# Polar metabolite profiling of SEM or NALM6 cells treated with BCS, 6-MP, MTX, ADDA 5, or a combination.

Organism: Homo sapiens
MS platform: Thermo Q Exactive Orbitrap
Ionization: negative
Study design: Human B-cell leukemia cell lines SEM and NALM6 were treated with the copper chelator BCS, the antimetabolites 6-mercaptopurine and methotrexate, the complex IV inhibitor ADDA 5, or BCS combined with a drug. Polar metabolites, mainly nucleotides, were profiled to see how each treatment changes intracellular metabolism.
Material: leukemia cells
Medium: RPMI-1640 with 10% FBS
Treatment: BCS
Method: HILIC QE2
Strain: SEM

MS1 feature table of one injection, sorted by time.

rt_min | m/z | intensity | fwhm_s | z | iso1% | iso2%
8.16 | 290.057 | 5.7e5 | 13 | - | - | -
8.16 | 372.073 | 4.9e5 | 7 | - | - | -
8.16 | 165.020 | 2.2e5 | 51 | - | - | -
8.16 | 411.089 | 1.6e5 | 12 | - | - | -
8.16 | 95.980 | 1.6e5 | 16 | - | - | -
8.17 | 291.053 | 1.7e6 | 15 | - | - | -
8.17 | 367.069 | 8.4e5 | 8 | - | - | -
8.17 | 275.022 | 1.6e5 | 15 | - | - | -
8.18 | 109.042 | 9.4e5 | 12 | - | - | -
8.18 | 163.018 | 7.0e5 | 20 | - | - | -
8.18 | 246.062 | 6.6e5 | 12 | - | - | -
8.18 | 157.063 | 5.8e5 | 10 | - | - | -
8.18 | 163.080 | 4.4e5 | 12 | - | - | -
8.18 | 219.052 | 3.9e5 | 16 | - | - | -
8.18 | 153.032 | 3.8e5 | 13 | - | - | -
8.18 | 121.042 | 3.1e5 | 18 | - | - | -
8.18 | 258.023 | 3.1e5 | 11 | 1 | 25 | -
8.18 | 275.002 | 3.1e5 | 16 | - | - | -
8.18 | 315.034 | 2.7e5 | 26 | - | - | -
8.18 | 166.055 | 2.7e5 | 7 | - | - | -
8.18 | 387.066 | 2.5e5 | 9 | - | - | -
8.18 | 202.073 | 2.4e5 | 6 | - | - | -
8.18 | 103.031 | 2.4e5 | 13 | - | - | -
8.18 | 115.078 | 2.3e5 | 76 | - | - | -
8.18 | 124.989 | 2.0e5 | 31 | - | - | -
8.18 | 204.016 | 1.8e5 | 13 | - | - | -
8.18 | 262.018 | 1.6e5 | 14 | - | - | -
8.18 | 335.207 | 1.3e5 | 6 | - | - | -
8.20 | 369.014 | 1.9e6 | 16 | 1 | 15 | -
8.20 | 365.084 | 1.3e6 | 10 | 1 | 12 | -
8.20 | 446.991 | 5.7e5 | 13 | 1 | 20 | 13
8.20 | 305.024 | 3.1e5 | 12 | - | - | -
8.20 | 328.014 | 1.8e5 | 12 | - | - | -
8.20 | 195.052 | 2.1e6 | 16 | 1 | 9 | -
8.20 | 345.075 | 5.9e5 | 7 | - | - | -
8.20 | 91.022 | 2.9e5 | 59 | - | - | -
8.20 | 375.086 | 2.6e5 | 8 | - | - | -
8.20 | 250.984 | 2.2e5 | 18 | - | - | -
8.20 | 351.003 | 2.1e5 | 16 | - | - | -
8.20 | 367.999 | 1.8e5 | 13 | - | - | -
8.20 | 160.026 | 1.7e5 | 38 | - | - | -
8.20 | 368.073 | 1.4e5 | 9 | - | - | -
8.20 | 516.037 | 1.3e5 | 6 | - | - | -
8.20 | 96.009 | 1.3e5 | 12 | - | - | -
8.22 | 260.993 | 5.0e5 | 3 | - | - | -
8.22 | 229.987 | 4.7e5 | 4 | - | - | -
8.22 | 335.022 | 4.7e5 | 12 | - | - | -
8.22 | 275.980 | 1.6e5 | 6 | - | - | -
8.23 | 163.019 | 1.2e6 | 9 | - | - | -
8.23 | 309.053 | 9.3e5 | 6 | - | - | -
8.23 | 353.009 | 3.9e5 | 12 | - | - | -
8.23 | 181.073 | 3.8e5 | 10 | - | - | -
8.23 | 349.014 | 3.6e5 | 11 | - | - | -
8.23 | 103.007 | 3.5e5 | 12 | - | - | -
8.23 | 176.057 | 2.2e5 | 9 | - | - | -
8.23 | 383.064 | 2.0e5 | 11 | - | - | -
8.23 | 156.014 | 1.9e5 | 7 | - | - | -
8.23 | 449.006 | 1.6e5 | 6 | - | - | -
8.23 | 431.058 | 1.5e5 | 6 | - | - | -
8.23 | 139.024 | 1.5e5 | 6 | - | - | -
8.23 | 479.085 | 1.5e5 | 4 | - | - | -
8.23 | 428.095 | 1.3e5 | 12 | - | - | -
8.25 | 275.013 | 4.3e5 | 6 | - | - | -
8.25 | 362.993 | 3.2e5 | 5 | - | - | -
8.25 | 641.018 | 3.0e5 | 4 | 1 | 24 | -
8.25 | 274.000 | 2.9e5 | 4 | - | - | -
8.25 | 586.993 | 2.0e5 | 6 | - | - | -
8.25 | 405.085 | 1.3e5 | 6 | - | - | -
8.25 | 87.009 | 2.0e6 | 9 | - | - | -
8.25 | 366.997 | 8.6e5 | 23 | - | - | -
8.25 | 338.077 | 6.3e5 | 7 | - | - | -
8.25 | 262.062 | 5.0e5 | 12 | - | - | -
8.25 | 418.996 | 4.4e5 | 9 | 1 | 16 | -
8.25 | 293.069 | 4.1e5 | 13 | - | - | -
8.25 | 76.970 | 3.2e5 | 57 | - | - | -
8.25 | 351.055 | 3.1e5 | 12 | - | - | -
8.25 | 342.021 | 3.1e5 | 11 | 1 | 28 | -
8.25 | 247.027 | 2.1e5 | 16 | - | - | -
8.25 | 198.987 | 2.0e5 | 16 | - | - | -
8.27 | 487.040 | 6.7e5 | 8 | - | - | -
8.27 | 342.979 | 2.1e5 | 15 | - | - | -
8.28 | 135.026 | 1.9e6 | 6 | - | - | -
8.28 | 211.002 | 1.9e6 | 10 | - | - | -
8.28 | 349.039 | 1.6e6 | 17 | 1 | 17 | -
8.28 | 71.014 | 1.3e6 | 7 | - | - | -
8.28 | 106.997 | 4.1e5 | 15 | - | - | -
8.28 | 185.970 | 3.8e5 | 23 | - | - | -
8.28 | 515.035 | 3.5e5 | 15 | - | - | -
8.28 | 371.029 | 3.4e5 | 12 | - | - | -
8.28 | 101.005 | 3.2e5 | 7 | - | - | -
8.28 | 203.038 | 2.4e5 | 10 | - | - | -
8.28 | 367.988 | 2.3e5 | 27 | - | - | -
8.28 | 353.019 | 1.9e5 | 7 | - | - | -
8.28 | 365.013 | 1.8e5 | 13 | - | - | -
8.28 | 563.042 | 1.8e5 | 7 | - | - | -
8.28 | 374.112 | 1.3e5 | 4 | - | - | -
8.28 | 660.979 | 1.3e5 | 3 | - | - | -
8.28 | 638.999 | 1.3e5 | 7 | - | - | -
8.28 | 421.012 | 1.3e5 | 4 | - | - | -
8.30 | 567.049 | 1.7e5 | 9 | - | - | -
8.30 | 291.083 | 1.3e6 | 16 | - | - | -
8.30 | 329.073 | 9.6e5 | 7 | - | - | -
8.30 | 341.975 | 7.2e5 | 24 | - | - | -
8.30 | 234.062 | 4.8e5 | 11 | - | - | -
8.30 | 295.013 | 4.7e5 | 8 | - | - | -
8.30 | 459.045 | 4.3e5 | 9 | 1 | 16 | -
8.30 | 343.034 | 4.0e5 | 10 | - | - | -
8.30 | 125.026 | 2.9e5 | 12 | - | - | -
8.30 | 174.014 | 2.8e5 | 38 | - | - | -
8.30 | 489.056 | 2.1e5 | 6 | - | - | -
8.30 | 352.057 | 2.0e5 | 32 | - | - | -
8.30 | 488.043 | 1.9e5 | 6 | - | - | -
8.30 | 227.202 | 1.8e5 | 6 | - | - | -
8.30 | 357.068 | 1.8e5 | 6 | - | - | -
8.30 | 157.013 | 1.8e5 | 10 | - | - | -
8.30 | 356.055 | 1.7e5 | 6 | - | - | -
8.30 | 325.024 | 1.5e5 | 8 | - | - | -
8.30 | 485.030 | 1.4e5 | 4 | - | - | -
8.30 | 325.059 | 1.3e5 | 15 | - | - | -
8.30 | 338.973 | 1.3e5 | 15 | - | - | -
8.32 | 341.018 | 2.2e6 | 11 | - | - | -
8.32 | 364.991 | 1.3e6 | 3 | - | - | -
8.32 | 260.993 | 5.7e5 | 3 | - | - | -
8.32 | 275.013 | 5.2e5 | 3 | - | - | -
8.32 | 229.987 | 4.8e5 | 5 | - | - | -
8.32 | 276.988 | 4.8e5 | 3 | - | - | -
8.32 | 391.001 | 2.4e5 | 8 | - | - | -
8.33 | 117.021 | 2.0e6 | 12 | - | - | -
8.33 | 313.023 | 1.5e6 | 9 | - | - | -
8.33 | 321.046 | 1.1e6 | 19 | - | - | -
8.33 | 299.062 | 7.4e5 | 9 | - | - | -
8.33 | 155.002 | 5.8e5 | 9 | - | - | -
8.33 | 271.067 | 4.8e5 | 7 | - | - | -
8.33 | 102.976 | 3.7e5 | 13 | - | - | -
8.33 | 665.123 | 3.4e5 | 9 | - | - | -
8.33 | 318.083 | 3.2e5 | 18 | - | - | -
8.33 | 245.078 | 1.6e5 | 4 | - | - | -
8.33 | 350.976 | 1.5e5 | 5 | - | - | -
8.33 | 394.009 | 1.4e5 | 22 | - | - | -
8.33 | 356.110 | 1.3e5 | 10 | - | - | -
8.35 | 71.014 | 1.4e6 | 6 | - | - | -
8.35 | 202.037 | 3.8e5 | 40 | - | - | -
8.35 | 103.008 | 3.7e5 | 7 | - | - | -
8.35 | 185.010 | 3.7e5 | 15 | - | - | -
8.35 | 273.073 | 3.3e5 | 11 | - | - | -
8.35 | 215.068 | 3.1e5 | 16 | - | - | -
8.35 | 88.988 | 2.8e5 | 73 | - | - | -
8.35 | 108.005 | 2.1e5 | 31 | - | - | -
8.35 | 170.011 | 1.7e5 | 7 | - | - | -
8.35 | 322.078 | 1.7e5 | 16 | - | - | -
8.37 | 135.074 | 1.0e6 | 13 | - | - | -
8.37 | 355.052 | 9.8e5 | 25 | - | - | -
8.37 | 293.051 | 5.5e5 | 22 | - | - | -
8.37 | 357.058 | 3.5e5 | 12 | - | - | -
8.37 | 307.067 | 3.4e5 | 15 | - | - | -
8.37 | 331.555 | 2.7e5 | 3 | - | - | -
8.37 | 449.075 | 2.4e5 | 10 | - | - | -
8.37 | 98.025 | 2.2e5 | 9 | - | - | -
8.37 | 292.087 | 2.0e5 | 12 | - | - | -
8.37 | 314.027 | 1.9e5 | 9 | - | - | -
8.37 | 331.078 | 1.5e5 | 12 | - | - | -
8.37 | 279.176 | 1.4e5 | 3 | - | - | -
8.37 | 261.072 | 1.3e5 | 15 | - | - | -
8.40 | 664.119 | 1.1e6 | 11 | - | - | -
8.40 | 259.057 | 3.6e5 | 10 | - | - | -
8.40 | 156.031 | 3.1e5 | 12 | - | - | -
8.40 | 192.989 | 2.9e5 | 6 | - | - | -
8.40 | 130.982 | 2.8e5 | 10 | - | - | -
8.40 | 204.016 | 2.2e5 | 7 | - | - | -
8.40 | 189.053 | 1.8e5 | 6 | - | - | -
8.40 | 351.094 | 1.8e5 | 6 | - | - | -
8.40 | 233.048 | 1.5e5 | 3 | - | - | -
8.40 | 376.089 | 1.3e5 | 9 | - | - | -
8.42 | 263.041 | 6.1e5 | 12 | 1 | 12 | -
8.42 | 189.041 | 5.3e5 | 18 | - | - | -
8.42 | 200.021 | 4.7e5 | 18 | - | - | -
8.42 | 347.062 | 2.4e5 | 13 | - | - | -
8.42 | 126.021 | 2.2e5 | 6 | - | - | -
8.42 | 310.998 | 2.2e5 | 9 | - | - | -
8.42 | 343.052 | 2.0e5 | 6 | - | - | -
8.42 | 285.049 | 1.9e5 | 10 | - | - | -
8.42 | 352.070 | 1.7e5 | 19 | - | - | -
8.45 | 174.042 | 7.3e5 | 16 | - | - | -
8.45 | 286.057 | 6.3e5 | 10 | 1 | 21 | -
8.45 | 348.057 | 6.3e5 | 12 | 1 | 29 | 60
8.45 | 311.062 | 4.2e5 | 6 | - | - | -
8.45 | 112.989 | 2.9e5 | 9 | - | - | -
8.45 | 305.032 | 2.1e5 | 13 | - | - | -
8.45 | 257.031 | 1.9e5 | 6 | - | - | -
8.45 | 461.106 | 1.9e5 | 10 | - | - | -
8.45 | 331.029 | 1.9e5 | 6 | - | - | -
8.45 | 331.067 | 1.8e5 | 13 | - | - | -
8.45 | 347.043 | 1.8e5 | 19 | - | - | -
8.45 | 319.987 | 1.2e5 | 4 | - | - | -
8.47 | 353.054 | 8.7e5 | 13 | 1 | 22 | -
8.47 | 469.030 | 1.5e5 | 6 | - | - | -
8.47 | 364.991 | 2.1e6 | 3 | - | - | -
8.47 | 291.053 | 1.6e6 | 3 | - | - | -
8.47 | 262.057 | 1.2e6 | 11 | - | - | -
8.47 | 381.049 | 1.1e6 | 4 | 1 | 14 | -
8.47 | 88.040 | 9.0e5 | 25 | - | - | -
8.47 | 276.988 | 8.1e5 | 3 | - | - | -
8.47 | 260.993 | 7.5e5 | 4 | - | - | -
8.47 | 380.065 | 7.0e5 | 3 | - | - | -
8.47 | 154.016 | 6.3e5 | 91 | - | - | -
8.47 | 275.013 | 6.1e5 | 3 | - | - | -
8.47 | 229.987 | 5.8e5 | 3 | - | - | -
8.47 | 230.067 | 5.6e5 | 13 | - | - | -
8.47 | 302.052 | 5.2e5 | 27 | - | - | -
8.47 | 380.052 | 3.8e5 | 3 | - | - | -
8.47 | 362.994 | 3.7e5 | 3 | - | - | -
8.47 | 98.967 | 3.7e5 | 10 | - | - | -
8.47 | 249.043 | 3.2e5 | 3 | - | - | -
8.47 | 362.054 | 3.1e5 | 7 | - | - | -
8.47 | 245.078 | 2.6e5 | 4 | - | - | -
8.47 | 290.057 | 2.5e5 | 3 | - | - | -
8.47 | 378.049 | 2.5e5 | 7 | - | - | -
8.47 | 497.024 | 2.5e5 | 4 | - | - | -
8.47 | 319.079 | 2.2e5 | 7 | - | - | -
8.47 | 267.008 | 2.1e5 | 9 | - | - | -
8.47 | 152.037 | 2.0e5 | 7 | - | - | -
8.47 | 509.015 | 2.0e5 | 4 | - | - | -
8.47 | 330.047 | 1.8e5 | 12 | - | - | -
8.47 | 183.008 | 1.8e5 | 6 | - | - | -
8.47 | 350.976 | 1.7e5 | 4 | - | - | -
8.47 | 238.979 | 1.5e5 | 3 | - | - | -
8.47 | 337.089 | 1.4e5 | 6 | - | - | -
8.47 | 391.069 | 1.3e5 | 10 | - | - | -
8.47 | 332.062 | 1.3e5 | 4 | - | - | -
8.50 | 316.068 | 1.3e6 | 12 | 1 | 18 | -
8.50 | 235.046 | 1.3e6 | 7 | 1 | 11 | -
8.50 | 288.041 | 1.1e6 | 6 | - | - | -
8.50 | 351.038 | 1.1e6 | 6 | 1 | 11 | -
8.50 | 249.025 | 1.1e6 | 12 | 1 | 12 | -
8.50 | 323.043 | 7.8e5 | 7 | 1 | 8 | -
8.50 | 160.026 | 7.0e5 | 21 | - | - | -
8.50 | 319.048 | 6.0e5 | 6 | - | - | -
8.50 | 364.042 | 6.0e5 | 15 | - | - | -
8.50 | 358.039 | 4.5e5 | 7 | 1 | 13 | 37
8.50 | 222.992 | 3.6e5 | 9 | - | - | -
8.50 | 115.000 | 3.5e5 | 7 | - | - | -
8.50 | 401.057 | 3.3e5 | 7 | - | - | -
8.50 | 158.995 | 3.0e5 | 9 | - | - | -
8.50 | 229.036 | 2.1e5 | 4 | - | - | -
8.50 | 322.047 | 1.7e5 | 9 | - | - | -
8.50 | 253.057 | 1.6e5 | 4 | - | - | -
8.50 | 453.070 | 1.5e5 | 4 | - | - | -
8.50 | 339.058 | 1.5e5 | 3 | - | - | -
8.50 | 277.944 | 1.4e5 | 4 | - | - | -
8.50 | 387.058 | 1.4e5 | 9 | - | - | -
8.50 | 248.049 | 1.3e5 | 3 | - | - | -
8.52 | 316.036 | 7.1e5 | 8 | - | - | -
8.52 | 297.006 | 2.4e5 | 6 | - | - | -
8.52 | 362.042 | 1.3e6 | 15 | - | - | -
8.52 | 127.005 | 1.1e6 | 16 | - | - | -
8.52 | 229.977 | 9.7e5 | 7 | - | - | -
8.52 | 202.974 | 6.6e5 | 15 | - | - | -
8.52 | 218.031 | 5.6e5 | 13 | - | - | -
8.52 | 375.998 | 5.3e5 | 8 | 1 | 13 | -
8.52 | 185.988 | 4.0e5 | 9 | - | - | -
8.52 | 407.064 | 3.5e5 | 7 | - | - | -
8.52 | 333.027 | 3.4e5 | 14 | - | - | -
8.52 | 336.057 | 3.3e5 | 6 | - | - | -
8.52 | 309.083 | 2.9e5 | 9 | - | - | -
8.52 | 305.015 | 2.4e5 | 9 | - | - | -
8.52 | 450.089 | 2.3e5 | 6 | - | - | -
8.52 | 463.054 | 2.2e5 | 4 | - | - | -
8.52 | 459.059 | 2.0e5 | 6 | - | - | -
8.52 | 236.078 | 1.9e5 | 4 | - | - | -
8.52 | 391.053 | 1.9e5 | 6 | - | - | -
8.52 | 445.044 | 1.8e5 | 7 | - | - | -
8.52 | 291.008 | 1.6e5 | 15 | - | - | -
8.54 | 346.031 | 6.4e5 | 8 | 1 | 26 | -
8.54 | 390.049 | 3.8e5 | 10 | - | - | -
8.55 | 320.063 | 1.7e6 | 16 | 1 | 13 | -
8.55 | 298.025 | 1.3e6 | 6 | - | - | -
8.55 | 313.018 | 1.2e6 | 5 | 1 | 12 | 31
8.55 | 378.037 | 6.1e5 | 11 | - | - | -
8.55 | 283.987 | 3.3e5 | 10 | - | - | -
8.55 | 273.062 | 2.8e5 | 4 | - | - | -
8.55 | 264.073 | 2.6e5 | 20 | - | - | -
8.55 | 380.036 | 2.5e5 | 12 | - | - | -
8.55 | 435.059 | 2.5e5 | 10 | - | - | -
8.55 | 389.053 | 2.5e5 | 8 | - | - | -
8.55 | 289.056 | 2.3e5 | 6 | - | - | -
8.55 | 378.998 | 2.0e5 | 7 | - | - | -
8.55 | 397.043 | 2.0e5 | 6 | - | - | -
8.55 | 410.103 | 1.8e5 | 4 | - | - | -
8.55 | 469.055 | 1.8e5 | 4 | - | - | -
8.55 | 403.033 | 1.8e5 | 4 | - | - | -
8.55 | 292.076 | 1.8e5 | 4 | - | - | -
8.55 | 449.106 | 1.7e5 | 19 | - | - | -
8.55 | 393.049 | 1.7e5 | 9 | - | - | -
8.55 | 466.084 | 1.6e5 | 10 | - | - | -
8.55 | 419.065 | 1.5e5 | 7 | - | - | -
8.56 | 344.031 | 1.6e6 | 7 | - | - | -
8.57 | 182.989 | 1.4e6 | 15 | - | - | -
8.57 | 409.043 | 1.1e6 | 12 | 1 | 28 | 3
8.57 | 214.997 | 9.2e5 | 16 | - | - | -
8.57 | 301.037 | 5.6e5 | 7 | 1 | 7 | -
8.57 | 226.013 | 5.3e5 | 6 | - | - | -
8.57 | 86.001 | 4.6e5 | 9 | - | - | -
8.57 | 361.022 | 4.3e5 | 10 | - | - | -
8.57 | 423.005 | 4.2e5 | 6 | - | - | -
8.57 | 297.023 | 3.7e5 | 9 | - | - | -
8.57 | 232.047 | 2.6e5 | 6 | - | - | -
8.57 | 408.060 | 2.2e5 | 15 | - | - | -
8.57 | 312.010 | 2.0e5 | 10 | - | - | -
8.57 | 300.041 | 1.9e5 | 4 | - | - | -
8.57 | 358.016 | 1.8e5 | 6 | - | - | -
8.57 | 405.048 | 1.8e5 | 7 | - | - | -
8.57 | 226.018 | 1.8e5 | 4 | - | - | -
8.57 | 306.084 | 1.5e5 | 6 | - | - | -
8.57 | 342.045 | 1.3e5 | 6 | - | - | -
8.59 | 379.033 | 2.1e6 | 12 | - | - | -
8.59 | 422.004 | 1.9e5 | 10 | - | - | -
8.59 | 512.090 | 1.2e5 | 12 | 1 | 19 | -
8.59 | 406.044 | 5.4e5 | 9 | 1 | 6 | -
8.59 | 281.028 | 4.4e5 | 10 | - | - | -
8.59 | 140.984 | 4.3e5 | 9 | - | - | -
8.59 | 72.993 | 4.2e5 | 16 | - | - | -
8.59 | 586.993 | 4.0e5 | 7 | 1 | 10 | -
8.59 | 72.017 | 3.5e5 | 9 | - | - | -
8.59 | 467.085 | 2.1e5 | 6 | - | - | -
8.59 | 365.043 | 2.0e5 | 14 | - | - | -
8.59 | 290.088 | 2.0e5 | 7 | - | - | -
8.59 | 398.058 | 1.9e5 | 4 | - | - | -
8.59 | 505.065 | 1.7e5 | 4 | - | - | -
8.59 | 360.026 | 1.6e5 | 7 | - | - | -
8.59 | 359.024 | 1.5e5 | 7 | - | - | -
8.59 | 349.077 | 1.4e5 | 4 | - | - | -
8.61 | 405.029 | 3.3e5 | 8 | 1 | 10 | -
8.61 | 373.078 | 2.0e5 | 19 | - | - | -
8.62 | 247.046 | 1.1e6 | 17 | - | - | -
8.62 | 98.967 | 4.6e5 | 10 | - | - | -
8.62 | 117.009 | 3.8e5 | 15 | - | - | -
8.62 | 131.025 | 3.3e5 | 13 | - | - | -
8.62 | 379.069 | 2.5e5 | 16 | - | - | -
8.62 | 114.972 | 1.8e5 | 6 | - | - | -
8.62 | 406.993 | 1.8e5 | 7 | - | - | -
8.62 | 343.029 | 1.7e5 | 10 | - | - | -
8.62 | 491.049 | 1.3e5 | 10 | - | - | -
8.64 | 226.997 | 2.1e6 | 16 | - | - | -
8.64 | 85.029 | 2.0e6 | 16 | - | - | -
8.64 | 145.027 | 1.3e6 | 6 | - | - | -
8.64 | 338.045 | 9.8e5 | 13 | 1 | 26 | -
8.64 | 215.033 | 7.5e5 | 16 | - | - | -
8.64 | 208.987 | 7.0e5 | 28 | - | - | -
8.64 | 401.066 | 5.1e5 | 6 | - | - | -
8.64 | 506.981 | 4.9e5 | 13 | - | - | -
8.64 | 134.047 | 4.5e5 | 16 | - | - | -
8.64 | 408.047 | 3.7e5 | 10 | - | - | -
8.64 | 405.068 | 3.4e5 | 22 | - | - | -
8.64 | 423.059 | 2.8e5 | 10 | 1 | 8 | -
8.64 | 216.994 | 2.7e5 | 19 | - | - | -
8.64 | 210.984 | 2.7e5 | 9 | - | - | -
8.64 | 296.015 | 2.4e5 | 7 | - | - | -
8.64 | 395.083 | 2.2e5 | 18 | - | - | -
8.64 | 371.047 | 2.2e5 | 21 | - | - | -
8.64 | 246.057 | 1.9e5 | 4 | - | - | -
8.64 | 244.047 | 1.7e5 | 18 | - | - | -
8.64 | 364.119 | 1.6e5 | 10 | - | - | -
8.64 | 439.074 | 1.6e5 | 12 | - | - | -
8.64 | 257.030 | 1.4e5 | 7 | - | - | -
8.64 | 352.089 | 1.4e5 | 7 | - | - | -
8.64 | 232.055 | 1.3e5 | 6 | - | - | -
8.64 | 228.052 | 1.2e5 | 3 | - | - | -
8.66 | 385.052 | 1.5e5 | 10 | - | - | -
8.67 | 130.024 | 1.3e6 | 19 | - | - | -
8.67 | 96.970 | 9.5e5 | 28 | - | - | -
8.67 | 345.075 | 1.9e5 | 4 | - | - | -
8.67 | 228.010 | 1.9e5 | 2 | - | - | -
8.67 | 546.958 | 1.4e5 | 13 | 1 | 14 | -
8.67 | 261.072 | 1.3e5 | 4 | - | - | -
8.69 | 308.099 | 1.1e6 | 11 | 1 | 21 | -
8.69 | 231.052 | 1.1e6 | 12 | - | - | -
8.69 | 174.042 | 4.3e5 | 15 | - | - | -
8.69 | 395.064 | 3.8e5 | 7 | - | - | -
8.69 | 213.982 | 3.2e5 | 35 | - | - | -
8.69 | 515.089 | 3.2e5 | 12 | 1 | 14 | -
8.69 | 123.021 | 3.0e5 | 13 | - | - | -
8.69 | 217.030 | 3.0e5 | 6 | - | - | -
8.69 | 393.079 | 3.0e5 | 6 | - | - | -
8.69 | 367.058 | 2.4e5 | 8 | - | - | -
8.69 | 500.126 | 2.0e5 | 9 | - | - | -
8.69 | 365.009 | 1.9e5 | 10 | - | - | -
8.69 | 325.041 | 1.7e5 | 4 | - | - | -
8.69 | 400.069 | 1.7e5 | 7 | - | - | -
8.69 | 353.036 | 1.4e5 | 4 | - | - | -
8.69 | 369.056 | 1.3e5 | 4 | - | - | -
8.72 | 141.032 | 1.4e6 | 13 | - | - | -
8.72 | 118.052 | 7.8e5 | 13 | - | - | -
8.72 | 423.090 | 7.3e5 | 9 | 1 | 21 | -
8.72 | 228.994 | 6.4e5 | 16 | - | - | -
8.72 | 324.066 | 2.6e5 | 16 | - | - | -
8.72 | 228.001 | 1.7e5 | 12 | - | - | -
8.74 | 375.086 | 4.3e5 | 9 | 1 | 29 | -
8.74 | 364.057 | 1.7e6 | 11 | - | - | -
8.74 | 305.052 | 1.2e6 | 15 | - | - | -
8.74 | 242.080 | 7.3e5 | 11 | 1 | 7 | -
